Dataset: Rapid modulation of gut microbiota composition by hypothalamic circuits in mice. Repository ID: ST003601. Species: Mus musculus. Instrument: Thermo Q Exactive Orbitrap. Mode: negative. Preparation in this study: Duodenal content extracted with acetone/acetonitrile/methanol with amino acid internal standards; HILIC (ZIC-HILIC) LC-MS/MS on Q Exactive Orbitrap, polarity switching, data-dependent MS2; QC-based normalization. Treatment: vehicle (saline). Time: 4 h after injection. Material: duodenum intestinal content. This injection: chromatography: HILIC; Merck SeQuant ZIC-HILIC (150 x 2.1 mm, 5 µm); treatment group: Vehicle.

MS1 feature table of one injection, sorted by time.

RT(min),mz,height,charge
25.71,84.9437,3.6e4,-
25.71,390.8543,3.6e4,-
25.71,205.8403,3.5e4,-
25.76,453.3048,6.0e4,-
25.76,208.0549,5.2e4,-
25.76,114.0208,5.0e4,-
25.76,185.0130,2.5e4,-
25.81,199.8505,6.9e4,-
25.87,90.9818,3.5e5,-
25.87,239.9039,1.0e5,-
25.87,136.9110,8.9e4,-
25.87,94.0121,6.7e4,-
25.87,123.0628,4.8e4,-
25.87,343.8941,4.5e4,-
25.87,299.9311,4.2e4,-
25.87,130.9935,4.1e4,-
25.87,190.8556,3.7e4,-
25.92,122.8956,2.9e5,-
25.92,182.9978,1.3e5,-
25.92,194.0829,6.1e4,-
25.92,400.2794,5.4e4,-
25.92,126.9062,4.4e4,-
25.92,153.0316,4.3e4,-
25.92,177.0414,3.5e4,-
25.92,269.0881,3.1e4,-
25.92,191.9295,3.0e4,-
25.92,160.8979,2.8e4,-
25.97,91.0277,4.0e5,-
25.97,116.0367,2.2e5,-
25.97,131.0726,9.1e4,-
25.97,143.0362,6.1e4,-
25.97,185.0575,4.8e4,-
25.97,160.0625,4.3e4,-
25.97,183.8989,4.0e4,-
25.97,136.8958,2.9e4,-
26.08,212.8853,4.7e5,-
26.08,197.8904,2.3e5,-
26.08,124.8924,1.2e5,-
26.08,187.8530,1.1e5,-
26.08,157.8844,9.8e4,-
26.08,148.0450,6.6e4,-
26.08,217.8780,6.0e4,-
26.08,238.9320,4.8e4,-
26.08,247.9174,4.7e4,-
26.08,137.0468,3.7e4,-
26.08,451.2695,3.5e4,-
26.14,185.8665,9.4e5,-
26.14,186.8984,4.0e5,-
26.14,165.0568,5.1e4,-
26.19,161.8768,7.6e5,-
26.19,168.8880,2.9e5,-
26.19,180.9739,1.9e5,-
26.19,160.8363,4.5e4,-
26.24,190.8595,2.6e5,-
26.24,166.8341,2.3e5,-
26.24,102.0206,2.0e5,-
26.24,182.9828,1.8e5,-
26.24,452.3017,1.6e5,-
26.24,187.8737,1.2e5,-
26.24,158.0833,1.1e5,-
26.24,313.2384,8.1e4,-
26.24,192.0673,7.3e4,-
26.24,91.9911,6.7e4,-
26.24,118.0241,5.6e4,-
26.24,160.0414,5.1e4,-
26.24,185.0938,4.3e4,-
26.24,181.0378,4.3e4,-
26.24,147.9714,2.9e4,-
26.30,224.9092,1.6e5,-
26.30,272.9116,4.5e4,-
26.30,173.0941,4.0e4,-
26.35,91.0295,5.0e4,-
26.35,219.0149,3.9e4,-
26.35,113.0564,3.7e4,-
26.35,142.9973,3.4e4,-
26.40,191.8632,6.2e4,-
26.40,121.0056,4.9e4,-
26.40,325.2387,4.1e4,-
26.40,401.2912,4.0e4,-
26.40,144.0466,3.4e4,-
26.46,103.0048,5.1e4,-
26.46,239.0775,4.8e4,-
26.46,327.0952,3.7e4,-
26.46,228.0647,3.7e4,-
26.46,155.0475,3.7e4,-
26.46,486.8756,3.3e4,-
26.46,281.2482,2.4e4,-
26.51,184.8954,3.7e4,-
26.56,145.8632,6.4e4,-
26.62,187.8690,7.8e4,-
26.67,129.9770,9.6e5,-
26.67,128.9343,6.3e5,-
26.67,68.9958,5.3e5,-
26.67,182.9812,1.7e5,-
26.67,146.0471,1.4e5,-
26.67,453.2857,8.3e4,-
26.67,189.8707,6.3e4,-
26.67,304.2362,4.8e4,-
26.67,157.9717,4.2e4,-
26.67,139.8739,3.5e4,-
